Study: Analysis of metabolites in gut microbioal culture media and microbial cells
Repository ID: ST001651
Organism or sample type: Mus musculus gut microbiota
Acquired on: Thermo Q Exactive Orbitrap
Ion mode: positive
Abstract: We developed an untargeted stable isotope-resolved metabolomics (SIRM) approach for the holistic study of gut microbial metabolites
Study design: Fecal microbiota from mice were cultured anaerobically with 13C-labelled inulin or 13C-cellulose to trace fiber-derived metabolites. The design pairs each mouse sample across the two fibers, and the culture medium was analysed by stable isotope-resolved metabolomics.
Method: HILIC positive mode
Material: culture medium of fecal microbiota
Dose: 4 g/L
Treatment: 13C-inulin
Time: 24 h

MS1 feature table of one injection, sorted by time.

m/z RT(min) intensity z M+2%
129.056 4.19 1.8e7 - -
180.060 4.24 1.9e7 - -
118.086 4.26 2.1e7 - -
276.130 4.26 2.0e7 1 3
255.074 4.26 1.6e7 - -
275.127 4.26 1.5e7 - -
274.124 4.26 1.3e7 - -
273.120 4.26 1.3e7 - -
178.053 4.26 1.3e7 - -
181.063 4.26 1.3e7 1 5
329.181 4.26 9.0e6 1 2
200.103 4.29 2.0e7 1 -
183.076 4.29 1.6e7 1 -
133.105 4.36 2.1e7 - -
209.103 4.40 9.9e7 1 -
118.086 4.40 3.0e7 - -
139.072 4.48 1.7e8 - -
136.062 4.48 1.3e8 - -
138.068 4.48 1.2e8 - -
137.065 4.48 1.2e8 - -
140.075 4.48 5.3e7 1 -
229.097 4.52 7.7e7 1 1
86.097 4.55 6.4e7 - -
118.086 4.55 2.9e7 - -
136.115 4.55 8.8e6 - -
165.068 4.57 2.5e7 - -
114.066 4.57 2.3e7 1 -
166.072 4.69 6.5e7 - -
118.086 4.69 2.2e7 - -
167.075 4.69 1.7e7 - -
169.082 4.69 1.3e7 - -
178.044 4.69 1.2e7 - -
168.079 4.69 1.0e7 - -
224.131 4.71 1.1e7 - -
136.115 4.71 9.6e6 - -
227.141 4.74 6.4e7 - -
220.118 4.74 5.9e7 1 22
166.086 4.74 5.4e7 - -
226.138 4.74 2.8e7 - -
228.144 4.74 2.8e7 - -
239.113 4.74 2.7e7 1 -
223.128 4.74 2.2e7 - -
225.134 4.74 1.5e7 - -
229.148 4.74 8.4e6 1 -
134.027 4.76 9.6e7 1 1
88.022 4.76 1.0e7 - -
179.047 4.81 6.7e7 - -
191.048 4.81 1.2e7 1 -
215.139 4.81 1.2e7 1 -
300.176 4.81 9.1e6 - -
171.076 4.83 2.3e7 1 -
231.112 4.83 2.2e7 1 -
178.053 4.83 1.7e7 - -
343.188 4.83 1.3e7 - -
159.076 4.83 1.2e7 1 -
144.065 4.83 8.5e6 1 12
292.131 4.83 8.4e6 1 -
132.102 4.90 3.0e8 - -
126.066 4.90 7.9e7 1 1
168.014 4.90 3.9e7 1 10
150.988 4.90 2.2e7 1 10
131.083 4.90 1.0e7 - -
120.081 4.93 4.9e8 - -
128.108 4.95 2.0e7 - -
115.087 5.02 3.7e8 1 -
70.066 5.02 1.8e7 - -
166.078 5.02 1.5e7 - -
131.049 5.05 2.2e7 - -
123.055 5.05 1.5e7 - -
128.108 5.07 3.7e7 - -
120.076 5.07 9.3e6 - -
139.052 5.09 1.0e8 - -
141.059 5.09 4.7e7 1 -
195.087 5.12 9.0e7 1 -
166.079 5.12 1.7e7 - -
166.092 5.12 1.5e7 1 47
175.116 5.14 7.1e7 - -
118.086 5.14 4.5e7 - -
166.086 5.16 2.7e9 1 1
120.081 5.16 1.4e9 1 -
140.056 5.16 1.7e8 - -
137.046 5.16 1.4e8 1 1
121.084 5.16 1.2e8 1 -
139.052 5.16 1.2e8 - -
138.049 5.16 1.2e8 - -
174.113 5.16 5.1e7 - -
128.108 5.16 4.5e7 - -
305.134 5.16 4.5e7 - -
302.124 5.16 3.7e7 - -
131.049 5.16 2.8e7 1 -
306.137 5.16 1.9e7 1 -
167.083 5.16 1.3e7 - -
173.109 5.16 1.1e7 - -
118.065 5.16 1.0e7 1 20
141.059 5.19 5.2e7 1 -
149.060 5.19 4.0e7 1 -
304.131 5.19 3.7e7 - -
303.127 5.19 3.5e7 - -
214.064 5.19 2.5e7 1 -
123.055 5.19 1.4e7 1 -
103.054 5.19 1.2e7 - -
127.104 5.19 1.1e7 - -
159.113 5.19 1.0e7 - -
86.097 5.21 1.0e8 - -
166.079 5.21 1.8e7 - -
133.105 5.26 4.3e7 - -
230.113 5.26 2.0e7 1 -
86.097 5.31 2.7e8 - -
136.115 5.31 1.5e7 - -
134.108 5.35 1.6e7 - -
148.097 5.35 1.0e7 - -
182.081 5.45 4.1e7 1 4
216.097 5.45 2.2e7 1 -
274.141 5.45 9.9e6 - -
306.194 5.47 1.9e7 - -
132.096 5.47 1.7e7 - -
215.050 5.47 1.0e7 - -
256.130 5.47 9.5e6 - -
241.058 5.50 1.4e8 1 8
239.051 5.50 5.0e7 1 11
178.063 5.50 1.1e7 - -
115.087 5.50 8.7e6 - -
132.106 5.52 1.5e7 - -
212.095 5.52 9.9e6 - -
136.115 5.55 3.2e7 - -
132.102 5.59 2.7e9 1 -
86.097 5.59 7.4e8 1 -
133.105 5.59 2.2e8 1 -
91.114 5.59 2.5e7 - -
90.110 5.59 1.2e7 - -
130.086 5.59 9.2e6 - -
138.122 5.62 6.3e7 - -
213.077 5.62 4.8e7 1 -
137.118 5.62 3.9e7 - -
111.044 5.66 1.3e7 - -
134.108 5.69 3.8e7 - -
154.072 5.74 1.7e7 - -
235.165 5.76 4.0e7 1 -
88.104 5.78 2.6e7 - -
118.086 5.81 4.1e8 1 1
225.098 5.81 1.3e8 1 -
130.086 5.81 1.5e7 - -
89.107 5.81 1.1e7 - -
154.072 5.83 2.7e7 1 -
90.110 5.90 8.2e7 - -
123.055 5.90 1.3e7 - -
221.092 5.93 2.3e7 1 -
275.062 5.95 1.6e7 1 8
136.115 5.97 2.4e8 - -
90.110 5.97 8.7e7 - -
123.055 5.97 2.9e7 - -
69.071 5.97 8.3e6 1 10
86.097 6.00 5.4e8 1 8
137.118 6.00 1.4e8 - -
134.108 6.00 1.3e8 - -
135.112 6.00 6.1e7 - -
91.114 6.00 4.1e7 - -
138.122 6.00 3.5e7 1 -
266.124 6.02 7.0e7 1 1
89.107 6.02 1.8e7 - -
132.098 6.02 9.4e6 - -
252.108 6.07 7.8e7 1 1
187.107 6.07 1.4e7 1 -
144.075 6.07 8.4e6 - -
145.078 6.23 8.8e7 - -
138.055 6.23 1.4e7 - -
130.050 6.23 1.2e7 - -
144.075 6.23 1.2e7 - -
129.102 6.28 1.4e8 1 -
130.106 6.28 8.8e6 1 -
216.097 6.31 6.3e7 1 -
199.071 6.31 3.4e7 1 -
72.081 6.33 1.6e7 - -
104.053 6.38 1.4e7 - -
153.068 6.40 8.9e6 - -
148.042 6.42 2.0e7 1 8
150.058 6.45 2.1e8 1 4
133.032 6.45 6.5e7 1 4
104.053 6.45 1.7e7 1 7
151.061 6.45 1.5e7 1 5
122.100 6.45 1.4e7 - -
275.105 6.47 1.3e7 1 7
72.081 6.50 3.0e7 - -
305.116 6.50 2.4e7 1 5
200.094 6.52 2.6e7 1 -
198.087 6.52 1.6e7 1 -
317.134 6.54 8.6e6 - -
130.050 6.57 2.4e8 1 2
84.045 6.57 1.0e7 - -
135.067 6.59 1.7e7 - -
141.066 6.61 2.1e9 1 -
123.055 6.61 5.9e8 1 -
147.086 6.61 3.8e7 - -
142.063 6.61 1.5e7 1 -
81.045 6.61 8.7e6 - -
146.083 6.61 8.6e6 - -
119.090 6.64 1.0e7 - -
74.088 6.64 9.1e6 - -
198.025 6.71 5.9e7 1 9
167.120 6.71 8.5e6 - -
